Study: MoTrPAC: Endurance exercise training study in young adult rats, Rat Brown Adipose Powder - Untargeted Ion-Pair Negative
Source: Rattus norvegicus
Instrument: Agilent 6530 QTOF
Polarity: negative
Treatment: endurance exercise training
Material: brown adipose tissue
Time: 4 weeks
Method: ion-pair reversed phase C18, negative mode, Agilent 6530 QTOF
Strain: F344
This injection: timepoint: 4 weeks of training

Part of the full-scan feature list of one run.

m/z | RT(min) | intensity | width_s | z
741.040 | 13.37 | 5.5e3 | 55 | -
611.026 | 13.37 | 5.4e3 | 28 | -
569.023 | 13.37 | 5.2e3 | 49 | 1
523.009 | 13.37 | 4.1e3 | 39 | -
771.040 | 13.37 | 4.1e3 | 25 | -
508.251 | 13.37 | 3.5e3 | 6 | -
837.054 | 13.37 | 3.4e3 | 43 | -
847.055 | 13.37 | 3.1e3 | 48 | -
513.015 | 13.37 | 3.0e3 | 16 | -
628.032 | 13.37 | 2.9e3 | 38 | -
869.060 | 13.37 | 2.7e3 | 57 | -
885.063 | 13.37 | 2.5e3 | 38 | -
654.034 | 13.37 | 2.4e3 | 7 | -
730.048 | 13.37 | 2.3e3 | 16 | -
712.049 | 13.37 | 2.0e3 | 23 | -
587.019 | 13.39 | 6.2e3 | 35 | -
633.031 | 13.39 | 6.0e3 | 46 | -
645.029 | 13.39 | 5.5e3 | 60 | -
677.033 | 13.39 | 5.1e3 | 58 | -
555.016 | 13.39 | 4.7e3 | 40 | 1
755.045 | 13.39 | 4.7e3 | 33 | 1
615.033 | 13.39 | 4.7e3 | 35 | 1
595.023 | 13.39 | 4.7e3 | 28 | -
735.041 | 13.39 | 4.4e3 | 57 | 1
495.017 | 13.39 | 3.3e3 | 22 | -
521.013 | 13.39 | 3.3e3 | 7 | -
845.053 | 13.39 | 3.0e3 | 24 | -
580.033 | 13.39 | 2.4e3 | 17 | -
893.059 | 13.39 | 1.9e3 | 24 | -
673.037 | 13.41 | 4.2e3 | 38 | -
717.039 | 13.41 | 4.1e3 | 56 | -
543.018 | 13.41 | 3.5e3 | 9 | -
760.048 | 13.41 | 2.8e3 | 47 | -
576.030 | 13.41 | 2.2e3 | 26 | -
564.024 | 13.41 | 1.8e3 | 26 | -
601.024 | 13.42 | 5.7e3 | 25 | -
675.036 | 13.42 | 5.7e3 | 42 | -
737.040 | 13.42 | 5.4e3 | 50 | -
723.039 | 13.42 | 5.0e3 | 55 | -
555.011 | 13.42 | 4.3e3 | 7 | -
803.047 | 13.42 | 4.3e3 | 37 | -
589.023 | 13.42 | 3.5e3 | 23 | 1
688.044 | 13.42 | 2.7e3 | 26 | -
875.064 | 13.42 | 2.4e3 | 28 | 1
857.059 | 13.42 | 2.4e3 | 27 | -
705.037 | 13.44 | 4.5e3 | 58 | -
731.035 | 13.44 | 4.5e3 | 52 | -
547.024 | 13.44 | 3.9e3 | 24 | 1
833.053 | 13.44 | 3.4e3 | 46 | 1
571.025 | 13.44 | 3.0e3 | 19 | -
449.150 | 13.44 | 2.8e3 | 5 | -
475.007 | 13.44 | 2.6e3 | 14 | -
489.013 | 13.44 | 2.5e3 | 12 | -
715.038 | 13.46 | 5.8e3 | 40 | -
709.036 | 13.46 | 5.2e3 | 54 | -
661.034 | 13.46 | 5.2e3 | 45 | 1
647.035 | 13.46 | 4.9e3 | 29 | 1
458.239 | 13.46 | 4.6e3 | 5 | -
615.023 | 13.46 | 4.5e3 | 27 | -
599.023 | 13.46 | 4.5e3 | 35 | 1
621.028 | 13.46 | 4.0e3 | 23 | -
807.049 | 13.46 | 3.5e3 | 40 | 1
825.057 | 13.46 | 3.3e3 | 31 | -
839.048 | 13.46 | 3.2e3 | 32 | -
684.040 | 13.46 | 2.9e3 | 23 | -
634.035 | 13.46 | 2.8e3 | 43 | -
598.031 | 13.46 | 2.7e3 | 35 | -
608.037 | 13.46 | 2.6e3 | 39 | -
528.068 | 13.46 | 2.5e3 | 4 | -
457.006 | 13.46 | 2.5e3 | 39 | -
481.010 | 13.46 | 2.3e3 | 20 | -
604.023 | 13.46 | 2.0e3 | 28 | -
552.019 | 13.46 | 2.0e3 | 25 | -
451.002 | 13.46 | 2.0e3 | 16 | -
889.055 | 13.46 | 1.9e3 | 19 | -
892.210 | 13.47 | 6.6e3 | 6 | 1
555.354 | 13.47 | 5.6e3 | 5 | -
697.039 | 13.47 | 5.2e3 | 23 | -
639.034 | 13.47 | 4.8e3 | 60 | -
797.047 | 13.47 | 4.4e3 | 47 | -
819.052 | 13.47 | 4.3e3 | 48 | -
749.045 | 13.47 | 4.2e3 | 53 | -
599.261 | 13.47 | 4.1e3 | 4 | -
653.032 | 13.47 | 4.1e3 | 36 | -
793.045 | 13.47 | 4.0e3 | 53 | -
535.009 | 13.47 | 3.4e3 | 7 | 1
501.009 | 13.47 | 3.1e3 | 8 | -
879.063 | 13.47 | 2.9e3 | 36 | 1
754.048 | 13.47 | 2.7e3 | 31 | -
861.067 | 13.47 | 2.6e3 | 9 | -
588.029 | 13.47 | 2.2e3 | 24 | -
619.025 | 13.49 | 7.2e3 | 43 | -
669.025 | 13.49 | 5.4e3 | 30 | -
725.037 | 13.49 | 5.4e3 | 44 | -
695.033 | 13.49 | 5.2e3 | 54 | -
721.040 | 13.49 | 4.6e3 | 54 | -
769.043 | 13.49 | 4.2e3 | 46 | -
821.046 | 13.49 | 3.6e3 | 49 | -
843.057 | 13.49 | 3.3e3 | 39 | -
831.056 | 13.49 | 3.1e3 | 36 | -
509.006 | 13.49 | 3.1e3 | 28 | -
853.052 | 13.49 | 3.0e3 | 49 | -
511.014 | 13.49 | 3.0e3 | 25 | -
845.060 | 13.49 | 2.9e3 | 17 | -
867.055 | 13.49 | 2.7e3 | 42 | -
582.027 | 13.49 | 2.1e3 | 29 | -
499.007 | 13.49 | 2.1e3 | 17 | -
477.011 | 13.49 | 2.1e3 | 11 | -
891.059 | 13.49 | 1.9e3 | 40 | -
747.041 | 13.51 | 5.7e3 | 46 | -
663.030 | 13.51 | 5.4e3 | 54 | -
707.036 | 13.51 | 5.2e3 | 55 | -
691.036 | 13.51 | 5.1e3 | 48 | -
659.034 | 13.51 | 4.7e3 | 62 | 1
779.046 | 13.51 | 4.6e3 | 47 | -
597.022 | 13.51 | 4.6e3 | 26 | -
771.048 | 13.51 | 4.5e3 | 27 | 1
813.048 | 13.51 | 4.1e3 | 41 | -
573.017 | 13.51 | 3.9e3 | 10 | -
527.010 | 13.51 | 3.4e3 | 16 | -
646.034 | 13.51 | 3.3e3 | 40 | -
674.041 | 13.51 | 3.1e3 | 39 | -
616.029 | 13.51 | 2.7e3 | 27 | -
668.041 | 13.51 | 2.7e3 | 5 | -
654.046 | 13.51 | 2.5e3 | 36 | -
716.048 | 13.51 | 2.5e3 | 29 | -
875.053 | 13.51 | 2.3e3 | 34 | -
316.921 | 13.52 | 9.5e3 | 28 | -
727.034 | 13.52 | 6.2e3 | 48 | -
711.036 | 13.52 | 5.4e3 | 45 | -
637.026 | 13.52 | 5.3e3 | 54 | -
655.023 | 13.52 | 5.0e3 | 27 | -
783.050 | 13.52 | 4.6e3 | 35 | -
689.037 | 13.52 | 4.5e3 | 52 | 1
649.023 | 13.52 | 4.5e3 | 26 | -
765.044 | 13.52 | 4.4e3 | 51 | -
703.032 | 13.52 | 4.3e3 | 6 | -
635.024 | 13.52 | 4.3e3 | 35 | 1
533.014 | 13.52 | 4.0e3 | 10 | 1
607.033 | 13.52 | 3.9e3 | 48 | -
805.049 | 13.52 | 3.8e3 | 50 | -
795.044 | 13.52 | 3.8e3 | 51 | -
799.050 | 13.52 | 3.7e3 | 27 | -
676.049 | 13.52 | 3.0e3 | 9 | -
704.045 | 13.52 | 2.8e3 | 38 | -
612.028 | 13.52 | 2.6e3 | 45 | -
497.012 | 13.52 | 2.3e3 | 31 | -
794.054 | 13.52 | 2.3e3 | 37 | -
624.038 | 13.52 | 2.2e3 | 41 | -
622.032 | 13.52 | 2.2e3 | 14 | -
777.044 | 13.54 | 5.0e3 | 34 | -
743.041 | 13.54 | 4.7e3 | 51 | -
687.026 | 13.54 | 4.4e3 | 35 | -
801.048 | 13.54 | 4.4e3 | 33 | -
685.034 | 13.54 | 4.4e3 | 49 | -
761.042 | 13.54 | 4.3e3 | 47 | -
791.043 | 13.54 | 4.2e3 | 54 | -
785.050 | 13.54 | 4.2e3 | 22 | 1
781.045 | 13.54 | 3.8e3 | 49 | -
811.053 | 13.54 | 3.4e3 | 35 | -
672.044 | 13.54 | 3.3e3 | 43 | -
829.053 | 13.54 | 3.2e3 | 46 | 1
670.031 | 13.54 | 3.1e3 | 21 | -
849.059 | 13.54 | 3.0e3 | 27 | -
736.049 | 13.54 | 2.8e3 | 51 | -
543.021 | 13.54 | 2.8e3 | 14 | -
630.029 | 13.54 | 2.8e3 | 20 | -
720.041 | 13.54 | 2.7e3 | 39 | -
732.044 | 13.54 | 2.7e3 | 49 | -
626.033 | 13.54 | 2.6e3 | 43 | -
838.061 | 13.54 | 2.2e3 | 29 | -
871.062 | 13.54 | 2.0e3 | 28 | -
651.030 | 13.56 | 5.6e3 | 49 | 1
693.035 | 13.56 | 5.3e3 | 50 | -
631.026 | 13.56 | 5.2e3 | 57 | 1
567.017 | 13.56 | 4.3e3 | 37 | -
676.041 | 13.56 | 3.5e3 | 25 | -
571.016 | 13.56 | 3.3e3 | 18 | 1
678.034 | 13.56 | 3.2e3 | 6 | -
827.049 | 13.56 | 3.1e3 | 42 | -
531.014 | 13.56 | 3.0e3 | 18 | -
656.045 | 13.56 | 2.8e3 | 26 | -
580.026 | 13.56 | 2.6e3 | 13 | -
808.063 | 13.56 | 2.5e3 | 7 | -
618.026 | 13.56 | 2.4e3 | 52 | -
820.056 | 13.56 | 2.4e3 | 34 | -
818.057 | 13.56 | 2.3e3 | 44 | -
697.033 | 13.57 | 5.4e3 | 19 | 1
679.035 | 13.57 | 5.3e3 | 53 | 1
739.039 | 13.57 | 5.3e3 | 38 | -
757.040 | 13.57 | 5.0e3 | 45 | 1
729.039 | 13.57 | 4.9e3 | 49 | -
605.018 | 13.57 | 4.8e3 | 46 | -
775.044 | 13.57 | 4.3e3 | 46 | 1
767.046 | 13.57 | 3.9e3 | 58 | -
815.050 | 13.57 | 3.6e3 | 49 | -
563.018 | 13.57 | 3.4e3 | 12 | -
561.019 | 13.57 | 3.3e3 | 14 | -
579.019 | 13.57 | 3.2e3 | 21 | -
706.046 | 13.57 | 3.2e3 | 29 | -
